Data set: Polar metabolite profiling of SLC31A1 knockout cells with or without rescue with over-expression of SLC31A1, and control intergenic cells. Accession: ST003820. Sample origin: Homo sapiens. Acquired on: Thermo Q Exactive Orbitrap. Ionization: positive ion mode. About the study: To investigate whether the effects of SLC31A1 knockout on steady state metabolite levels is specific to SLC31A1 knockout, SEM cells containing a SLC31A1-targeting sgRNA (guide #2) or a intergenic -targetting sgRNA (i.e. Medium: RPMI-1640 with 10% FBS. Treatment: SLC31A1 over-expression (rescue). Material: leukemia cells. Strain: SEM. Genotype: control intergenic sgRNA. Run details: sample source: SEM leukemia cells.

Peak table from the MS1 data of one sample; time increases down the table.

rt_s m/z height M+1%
214 155.054 4.3e5 -
214 881.878 3.1e5 -
214 240.142 2.8e5 -
214 815.698 2.7e5 -
216 109.040 2.1e6 -
216 879.881 8.3e5 -
216 172.080 7.5e5 -
216 215.054 7.1e5 -
216 133.072 4.5e5 -
216 500.876 2.8e5 -
216 268.118 2.6e5 -
217 150.066 2.1e6 -
217 177.098 1.4e6 -
217 126.055 1.4e6 -
217 255.043 1.1e6 -
217 230.976 1.1e6 -
217 111.001 8.0e5 -
217 128.028 7.2e5 -
217 440.944 6.2e5 -
217 910.850 3.9e5 -
217 380.013 3.4e5 -
217 232.974 3.4e5 -
217 313.176 2.8e5 -
219 113.075 4.9e5 -
219 128.090 4.0e5 -
219 114.068 3.7e5 -
219 422.978 3.0e5 -
221 878.878 2.1e6 -
221 573.017 7.0e5 -
221 880.876 7.0e5 -
221 868.889 6.1e5 -
221 229.091 4.3e5 -
221 484.901 4.3e5 -
221 377.146 3.3e5 -
221 146.069 3.1e5 -
221 113.074 2.8e5 -
222 73.040 3.4e6 -
222 873.923 7.3e5 -
222 203.139 6.3e5 -
222 594.999 4.6e5 -
222 113.067 3.4e5 -
224 481.048 2.1e6 -
224 513.021 9.6e5 -
224 143.075 3.6e5 -
224 100.112 3.1e5 -
224 563.027 2.6e5 -
224 189.098 2.6e5 -
225 102.066 3.3e6 -
225 155.093 3.0e6 -
225 117.066 3.0e6 -
225 156.077 2.9e6 -
225 170.092 2.6e6 -
225 179.093 2.5e6 -
225 128.082 2.2e6 -
225 114.066 2.2e6 -
225 167.093 2.2e6 -
225 115.087 2.1e6 -
225 193.108 2.0e6 -
225 163.098 2.0e6 -
225 131.081 1.9e6 -
225 181.108 1.8e6 -
225 197.103 1.8e6 -
225 139.098 1.8e6 -
225 138.103 1.6e6 -
225 138.066 1.6e6 -
225 195.088 1.5e6 -
225 169.108 1.5e6 -
225 168.077 1.5e6 18
225 168.113 1.5e6 -
225 153.077 1.4e6 -
225 150.103 1.4e6 -
225 142.098 1.4e6 -
225 183.088 1.4e6 -
225 141.077 1.3e6 -
225 194.104 1.3e6 -
225 165.077 1.3e6 -
225 130.097 1.3e6 -
225 209.103 1.3e6 -
225 145.097 1.3e6 -
225 213.098 1.2e6 -
225 208.119 1.2e6 -
225 158.092 1.2e6 -
225 142.061 1.1e6 -
225 177.113 1.0e6 -
225 87.055 1.0e6 -
225 164.093 1.0e6 -
225 206.104 1.0e6 -
225 211.119 1.0e6 -
225 191.093 1.0e6 -
225 218.104 9.8e5 -
225 232.119 9.8e5 -
225 116.082 9.5e5 -
225 89.071 9.2e5 -
225 205.108 9.1e5 -
225 169.072 8.9e5 -
225 135.066 8.8e5 -
225 195.124 8.2e5 -
225 75.055 8.0e5 -
225 223.119 7.9e5 -
225 207.088 7.8e5 -
